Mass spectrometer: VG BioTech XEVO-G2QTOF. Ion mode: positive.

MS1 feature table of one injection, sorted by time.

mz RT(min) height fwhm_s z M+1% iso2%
160.081 0.89 1.0e3 2 - - -
134.046 0.89 9.2e2 3 - - -
113.001 0.90 7.6e2 3 - - -
383.088 0.90 1.1e3 1 - - -
247.059 0.90 1.4e3 3 - - -
174.897 0.90 7.6e2 1 - - -
382.089 0.91 8.0e2 1 - - -
513.127 0.91 6.5e2 1 - - -
455.117 0.91 1.8e3 2 - - -
383.098 0.91 7.9e2 1 - - -
357.024 0.91 7.0e2 1 - - -
146.081 0.91 6.7e2 3 - - -
202.952 0.91 6.5e2 1 - - -
163.061 0.91 9.3e2 7 - - -
84.047 0.91 7.7e2 1 - - -
146.084 0.91 6.5e2 1 - - -
441.937 0.92 7.6e2 1 - - -
307.042 0.92 1.3e3 1 - - -
293.066 0.92 2.2e3 1 - - -
323.076 0.92 1.5e3 1 1 19 -
134.082 0.92 2.1e3 5 - - -
261.038 0.92 1.6e3 2 - - -
146.118 0.92 1.4e3 3 - - -
83.050 0.92 1.3e3 2 - - -
438.045 0.92 1.2e3 1 - - -
335.978 0.92 1.1e3 1 - - -
115.040 0.92 8.1e2 3 - - -
175.061 0.93 1.3e3 1 - - -
204.088 0.93 1.2e3 5 - - -
160.098 0.93 1.1e3 4 - - -
176.093 0.93 9.7e2 3 - - -
536.018 0.93 7.5e2 1 - - -
279.051 0.93 7.3e2 1 - - -
429.937 0.93 6.5e2 1 - - -
69.034 0.93 1.8e3 3 - - -
189.041 0.93 8.5e2 1 - - -
426.047 0.93 7.4e2 2 - - -
458.187 0.93 7.2e2 1 1 26 -
490.181 0.93 6.3e2 1 - - -
121.029 0.93 1.2e3 2 - - -
495.016 0.93 6.5e2 1 - - -
93.035 0.93 6.4e2 1 - - -
124.040 0.93 1.5e3 3 - - -
286.094 0.93 1.3e3 2 - - -
176.105 0.94 1.1e3 2 - - -
458.182 0.94 8.9e2 1 1 21 -
85.030 0.94 1.2e3 4 - - -
174.112 0.94 9.5e2 1 - - -
97.029 0.94 7.7e2 2 - - -
286.092 0.94 1.4e3 1 - - -
127.040 0.94 1.8e3 4 1 9 -
377.157 0.94 1.6e3 2 1 26 -
443.156 0.94 1.3e3 0 - - -
206.104 0.94 1.3e3 2 - - -
136.077 0.94 8.6e2 2 - - -
631.145 0.94 6.9e2 2 - - -
383.083 0.95 2.3e3 4 1 16 -
147.078 0.95 1.4e3 4 - - -
344.124 0.95 7.5e2 1 - - -
495.064 0.95 7.5e2 1 - - -
524.182 0.95 2.0e3 3 - - -
205.119 0.95 1.4e3 2 1 12 -
274.101 0.95 1.3e3 1 - - -
174.114 0.95 1.3e3 2 - - -
325.104 0.95 7.0e2 1 - - -
280.105 0.95 8.3e2 3 - - -
396.151 0.95 8.2e2 3 - - -
160.111 0.95 6.9e2 1 - - -
148.098 0.95 1.6e3 2 - - -
353.174 0.95 8.1e2 2 - - -
160.134 0.95 7.1e2 3 - - -
150.079 0.95 6.9e2 2 - - -
424.146 0.95 2.3e3 3 - - -
85.049 0.95 1.0e3 3 - - -
144.103 0.95 2.1e3 3 - - -
158.118 0.95 1.1e3 2 - - -
325.111 0.95 9.8e2 2 - - -
526.190 0.95 9.5e2 1 - - -
294.004 0.95 7.7e2 3 - - -
160.102 0.96 2.0e3 1 - - -
526.198 0.96 1.1e3 2 - - -
145.050 0.96 9.4e2 4 - - -
228.088 0.96 6.3e2 3 - - -
152.058 0.96 1.5e3 2 - - -
348.147 0.96 1.3e3 2 - - -
497.084 0.96 9.4e2 2 - - -
576.095 0.96 7.6e2 2 - - -
174.077 0.96 1.6e3 3 - - -
269.188 0.96 1.2e3 2 - - -
167.083 0.96 1.1e3 3 - - -
527.208 0.96 2.1e3 3 1 22 -
426.162 0.96 1.7e3 3 1 17 -
495.071 0.96 1.0e3 2 1 34 -
114.055 0.96 8.2e2 3 - - -
344.118 0.96 7.2e2 1 - - -
414.045 0.96 9.1e2 3 - - -
114.057 0.96 8.7e2 1 - - -
464.118 0.97 1.0e3 3 - - -
497.080 0.97 6.7e2 2 - - -
580.119 0.97 6.6e2 3 - - -
381.190 0.97 1.2e3 1 1 27 -
578.110 0.97 1.2e3 2 - - -
411.165 0.97 6.6e2 2 - - -
414.053 0.97 6.4e2 3 1 32 -
303.068 0.97 1.3e3 5 - - -
460.211 0.97 7.5e2 1 - - -
189.040 0.97 7.1e2 1 - - -
474.247 0.98 2.0e3 2 - - -
495.066 0.98 9.0e2 2 - - -
472.229 0.98 1.5e3 2 1 25 -
664.118 0.98 1.3e3 2 - - -
460.203 0.98 8.7e2 2 - - -
72.082 0.99 1.1e3 2 - - -
283.207 0.99 1.0e3 1 - - -
277.033 0.99 9.2e2 2 - - -
283.202 0.99 1.1e3 2 - - -
130.123 0.99 1.1e3 4 - - -
495.075 0.99 6.4e2 2 - - -
263.018 1.00 1.6e3 6 - - -
605.030 1.00 6.6e2 1 - - -
367.190 1.01 7.4e2 1 - - -
405.010 1.01 8.6e2 3 - - -
382.088 1.01 8.3e2 1 - - -
381.199 1.01 7.6e2 1 - - -
605.019 1.01 6.9e2 2 1 20 -
265.109 1.02 1.1e3 1 - - -
277.035 1.02 6.2e2 1 - - -
524.187 1.03 6.2e2 1 - - -
525.187 1.04 7.7e2 1 - - -
472.222 1.05 6.8e2 2 - - -
405.011 1.05 9.0e2 4 - - -
143.035 1.08 6.8e2 4 - - -
160.061 1.08 9.3e2 3 - - -
189.040 1.09 9.6e2 6 - - -
115.040 1.09 6.4e2 3 - - -
263.022 1.10 9.0e2 1 - - -
157.015 1.11 1.0e3 1 - - -
202.952 1.12 9.1e2 6 - - -
205.952 1.12 9.6e2 3 - - -
263.017 1.12 9.5e2 5 - - -
300.049 1.13 7.7e2 3 - - -
98.985 1.13 8.3e2 7 - - -
202.952 1.16 8.8e2 1 - - -
188.093 1.16 1.5e3 6 - - -
158.963 1.18 6.8e2 1 - - -
202.951 1.19 8.6e2 1 - - -
174.076 1.20 7.0e2 1 - - -
158.965 1.20 6.9e2 1 - - -
263.019 1.21 6.8e2 1 - - -
118.087 1.21 2.2e3 4 1 6 -
263.958 1.21 8.8e2 1 - - -
202.951 1.21 6.2e2 1 - - -
111.008 1.22 1.1e3 7 - - -
175.025 1.22 6.6e2 5 - - -
263.962 1.23 6.6e2 1 - - -
437.982 1.23 6.3e2 1 - - -
437.974 1.23 9.7e2 4 - - -
335.942 1.23 7.8e2 5 - - -
152.057 1.23 1.9e3 3 1 7 -
141.959 1.23 7.2e2 1 - - -
157.014 1.24 1.8e3 8 - - -
263.954 1.24 7.7e2 4 - - -
230.992 1.24 9.1e2 5 - - -
147.029 1.25 8.7e2 4 - - -
189.039 1.25 7.9e2 1 - - -
393.987 1.25 1.0e3 1 - - -
202.952 1.25 6.2e2 1 - - -
263.958 1.26 8.9e2 2 - - -
144.103 1.26 1.9e3 2 - - -
393.983 1.26 1.3e3 3 - - -
158.962 1.26 6.3e2 4 - - -
147.028 1.27 7.5e2 1 - - -
147.031 1.27 7.2e2 2 - - -
393.986 1.27 6.3e2 1 - - -
353.174 1.29 8.3e2 1 - - -
269.187 1.30 1.2e3 2 - - -
578.098 1.32 7.9e2 1 - - -
325.104 1.32 9.2e2 2 - - -
576.089 1.33 2.0e3 4 1 39 -
150.059 1.34 8.3e2 5 - - -
325.102 1.35 1.1e3 2 - - -
424.145 1.35 1.3e3 4 - - -
577.095 1.35 9.1e2 3 - - -
346.131 1.36 8.8e2 4 - - -
495.068 1.36 9.7e2 3 - - -
578.104 1.36 1.3e3 3 - - -
525.189 1.37 2.0e3 5 - - -
325.108 1.37 9.1e2 1 - - -
495.062 1.37 7.1e2 0 - - -
525.180 1.37 1.8e3 1 - - -
576.095 1.37 1.3e3 1 1 28 -
579.104 1.37 6.4e2 3 - - -
495.068 1.37 7.9e2 2 - - -
157.017 1.38 6.4e2 2 - - -
444.166 1.38 7.2e2 3 - - -
300.046 1.40 1.0e3 1 1 12 -
346.134 1.40 8.2e2 1 - - -
382.017 1.41 7.1e2 2 1 27 -
162.076 1.43 6.8e2 3 - - -
102.056 1.43 1.6e3 7 - - -
